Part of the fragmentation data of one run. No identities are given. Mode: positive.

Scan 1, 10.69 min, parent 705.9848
strong (>30%): 133.0876 144.0779 177.1115 377.2159

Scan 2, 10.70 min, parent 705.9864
strong (>30%): 133.0868 144.0769 166.0888 177.1118 188.1013 421.2380

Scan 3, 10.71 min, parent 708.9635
strong (>30%): 708.9661
medium (5-30%): 144.0766 166.0891 180.1090 210.1099 375.1974

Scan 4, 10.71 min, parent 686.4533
strong (>30%): 686.4504
medium (5-30%): 144.0739
weak (<5%): 133.0876 177.1140 188.1069 377.2185 421.2378

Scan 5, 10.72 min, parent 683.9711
strong (>30%): 133.0857 144.0768 166.0901 177.1135 210.1156 221.1391 333.1933 377.2154 421.2374 657.3669

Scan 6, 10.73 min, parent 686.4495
strong (>30%): 686.4496
medium (5-30%): 144.0768 177.1108
weak (<5%): 133.0853 166.0896 210.1170 221.1409 333.1856 377.2149 421.2399

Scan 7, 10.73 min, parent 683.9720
strong (>30%): 133.0865 144.0774 166.0887 177.1114 188.1009 221.1403 254.1354 377.2194 421.2463
medium (5-30%): 117.0974 265.1602 671.5198

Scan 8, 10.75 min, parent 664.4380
strong (>30%): 664.4366
weak (<5%): 133.0870 144.0777 166.0914 177.1143 188.1024 210.1168 333.1877 375.1935 377.2174 421.2341 657.3750

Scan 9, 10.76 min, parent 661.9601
strong (>30%): 133.0856 134.0893 144.0744 166.0918 177.1131 333.1857 375.2002 377.2121 421.2393 659.4727
medium (5-30%): 221.1373 657.3835

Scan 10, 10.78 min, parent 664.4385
strong (>30%): 664.4374
medium (5-30%): 144.0777 177.1146 661.4725
weak (<5%): 166.0917 375.1980

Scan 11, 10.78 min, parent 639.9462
strong (>30%): 133.0870 144.0771 166.0925 177.1133 188.1023 221.1406 377.2168 421.2434 471.3291 613.3226

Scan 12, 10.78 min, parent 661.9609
strong (>30%): 133.0868 659.4701
medium (5-30%): 177.1132 210.1196 377.2112

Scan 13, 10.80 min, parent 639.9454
strong (>30%): 124.0814 133.0865 144.0768 166.0917 177.1130 188.0992
medium (5-30%): 117.0904 131.0709 333.1900 421.2404

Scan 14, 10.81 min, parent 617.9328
strong (>30%): 133.0836 177.1136 615.4407
medium (5-30%): 144.0770 188.1019 221.1398 333.1873 377.2184 421.2392 513.3766

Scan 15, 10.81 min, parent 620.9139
strong (>30%): 620.9129
medium (5-30%): 144.0778 166.0915 188.1037 221.1419 377.2142
weak (<5%): 177.1122

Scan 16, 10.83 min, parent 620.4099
strong (>30%): 620.4091
medium (5-30%): 144.0765
weak (<5%): 117.0923 133.0858 166.0906 177.1131 188.1059 210.1174 289.1658 377.2093 421.2434 569.2927 595.3091 613.3429 617.4144

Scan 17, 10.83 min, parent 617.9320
strong (>30%): 133.0861 144.0781 177.1111 188.1009 221.1367 333.1880 615.4410
medium (5-30%): 122.0641 166.0916 377.2103 378.2143 421.2345 613.3547

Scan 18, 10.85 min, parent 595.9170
strong (>30%): 133.0845 144.0773 166.0898 177.1147 188.1012 333.1932 377.2119 421.2360 569.3140

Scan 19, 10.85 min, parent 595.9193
strong (>30%): 133.0854 144.0792 166.0876 177.1135 188.1016 221.1428 333.1863 377.2113 419.2228 427.2892
medium (5-30%): 210.1104 289.1714 334.1861 569.3125

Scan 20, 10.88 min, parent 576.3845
strong (>30%): 576.3840
medium (5-30%): 144.0789 177.1105
weak (<5%): 569.3200

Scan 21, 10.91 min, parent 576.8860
strong (>30%): 576.8859
medium (5-30%): 177.1131 377.2097

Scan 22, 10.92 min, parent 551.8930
strong (>30%): 133.0859 144.0770 166.0888 177.1133 188.1019 377.2111
medium (5-30%): 115.0720 421.2544

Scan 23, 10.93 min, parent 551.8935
strong (>30%): 133.0862 144.0781 166.0883 177.1133 377.2135 463.2507 525.2809
medium (5-30%): 421.2355

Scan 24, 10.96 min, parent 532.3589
strong (>30%): 532.3598
medium (5-30%): 133.0855 144.0779 177.1113 377.2149 525.2903
weak (<5%): 166.0874 188.1001 333.1858 481.2656

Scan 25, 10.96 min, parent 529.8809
strong (>30%): 133.0870 144.0751 166.0900 177.1114 221.1388 377.2178 525.2867 527.3880
medium (5-30%): 437.2366

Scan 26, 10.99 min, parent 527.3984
strong (>30%): 527.3922
weak (<5%): 133.0847 177.1116

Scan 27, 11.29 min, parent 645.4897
strong (>30%): 645.4892

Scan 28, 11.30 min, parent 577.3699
strong (>30%): 457.3499 458.3505
medium (5-30%): 459.3569 577.3658

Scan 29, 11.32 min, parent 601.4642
strong (>30%): 601.4641

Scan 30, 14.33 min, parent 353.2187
strong (>30%): 148.0870 230.1408
medium (5-30%): 124.0863 149.0891 231.1410
weak (<5%): 189.1123

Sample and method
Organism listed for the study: Homo sapiens
Acquired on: maXis
Material: child mattress dust
Health: asthma
Project: Mattress Dust
